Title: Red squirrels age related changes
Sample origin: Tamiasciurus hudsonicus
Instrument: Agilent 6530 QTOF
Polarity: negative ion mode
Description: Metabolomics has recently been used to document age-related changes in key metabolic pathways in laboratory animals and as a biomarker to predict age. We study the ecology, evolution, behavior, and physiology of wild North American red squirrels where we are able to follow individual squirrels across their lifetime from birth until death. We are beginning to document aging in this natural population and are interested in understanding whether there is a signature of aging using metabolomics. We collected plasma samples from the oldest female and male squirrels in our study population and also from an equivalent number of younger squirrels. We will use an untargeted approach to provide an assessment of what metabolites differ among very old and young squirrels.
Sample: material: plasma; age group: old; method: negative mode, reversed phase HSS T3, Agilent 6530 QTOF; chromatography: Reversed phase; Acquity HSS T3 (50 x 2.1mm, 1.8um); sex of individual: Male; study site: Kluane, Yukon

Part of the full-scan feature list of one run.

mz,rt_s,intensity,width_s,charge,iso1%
335.222,1161,5.9e3,5,1,24
257.176,1162,7.8e3,5,1,16
497.276,1162,3.0e3,5,-,-
344.655,1162,2.5e3,22,-,-
445.247,1162,2.5e3,7,1,30
215.165,1163,1.7e3,5,-,-
452.276,1164,2.0e3,4,-,-
471.243,1165,8.6e3,18,-,-
433.244,1165,2.7e3,5,1,34
399.202,1166,1.2e4,9,-,-
477.249,1166,5.2e3,6,1,34
437.216,1166,1.7e3,5,1,25
241.180,1166,2.7e3,5,1,27
472.246,1167,2.4e3,20,-,-
400.206,1167,2.9e3,9,-,-
351.215,1167,1.7e3,5,-,-
489.303,1167,1.7e3,5,-,-
551.321,1168,3.1e3,5,1,38
632.400,1168,2.9e3,5,1,34
315.196,1168,8.1e3,5,1,25
409.167,1168,3.6e3,6,-,-
609.327,1169,2.0e3,5,1,38
333.207,1169,1.1e4,5,1,25
175.023,1169,2.3e3,20,-,-
628.316,1171,3.8e3,3,1,28
395.208,1172,5.1e3,6,1,30
627.373,1172,4.0e3,5,-,-
630.326,1172,3.1e3,5,1,49
609.320,1172,2.0e3,9,-,-
242.946,1172,1.9e3,15,-,-
463.209,1173,1.8e3,12,-,-
625.356,1174,2.6e3,7,1,36
313.238,1174,5.3e3,9,1,20
546.297,1174,3.4e3,5,1,29
624.319,1175,1.7e3,5,-,-
335.223,1175,9.9e3,5,1,23
407.280,1175,2.0e3,3,1,33
525.271,1176,4.5e3,4,1,29
164.926,1176,1.9e3,84,-,-
297.206,1176,1.8e3,5,-,-
215.165,1177,9.4e3,5,1,15
613.358,1177,1.9e3,6,-,-
521.241,1177,3.2e3,5,1,34
315.252,1177,1.9e3,4,-,-
406.195,1177,1.7e3,10,2,53
509.275,1178,6.9e3,6,1,34
269.176,1178,1.7e3,6,-,-
580.325,1179,2.4e3,8,1,45
383.208,1179,1.9e3,6,-,-
347.207,1181,1.2e4,6,1,20
479.190,1181,2.6e3,5,1,26
484.269,1181,2.1e3,5,-,-
611.371,1181,1.7e3,4,1,36
333.207,1181,1.1e4,5,1,25
401.199,1181,2.7e3,18,-,-
995.660,1181,1.8e3,4,1,55
134.893,1182,2.7e3,73,-,-
679.300,1182,2.1e3,9,1,45
241.181,1183,2.2e3,7,-,-
313.238,1183,5.1e3,6,1,23
379.214,1183,1.7e3,6,1,21
359.208,1184,5.5e3,10,-,-
129.936,1184,1.7e3,6,-,-
317.213,1185,3.4e3,4,1,28
626.312,1185,2.9e3,4,-,-
627.371,1186,3.2e3,5,1,37
479.264,1186,7.1e3,7,1,42
637.359,1186,4.1e3,7,1,41
384.214,1187,1.8e3,6,-,-
243.197,1187,7.4e3,5,1,16
375.203,1187,4.4e3,10,1,24
523.327,1188,3.2e3,5,1,35
507.261,1188,2.8e3,10,1,38
383.211,1188,2.5e3,7,-,-
477.249,1188,1.8e3,6,-,-
315.196,1188,1.7e3,6,-,-
479.191,1188,4.6e3,5,1,31
419.261,1188,1.9e3,4,-,-
287.223,1188,1.8e3,7,-,-
469.166,1188,1.7e3,5,1,29
469.162,1189,1.8e3,5,1,29
505.247,1189,2.5e3,6,1,29
399.189,1189,2.1e3,13,-,-
433.279,1190,1.8e3,5,-,-
497.276,1191,9.8e3,6,1,31
233.154,1191,4.7e3,6,1,21
307.154,1191,1.9e3,5,-,-
463.197,1191,1.9e3,6,-,-
237.150,1192,1.1e4,4,1,15
313.238,1192,5.7e3,10,1,25
417.322,1192,5.6e3,4,1,26
305.137,1192,2.3e3,5,-,-
550.287,1192,2.6e3,4,1,44
371.207,1193,9.9e3,5,1,20
626.311,1193,2.4e3,4,1,45
331.248,1194,5.9e3,5,1,22
493.249,1194,3.1e3,5,1,31
639.375,1195,9.3e3,5,1,39
281.175,1195,4.2e3,5,1,21
484.255,1195,2.0e3,9,-,-
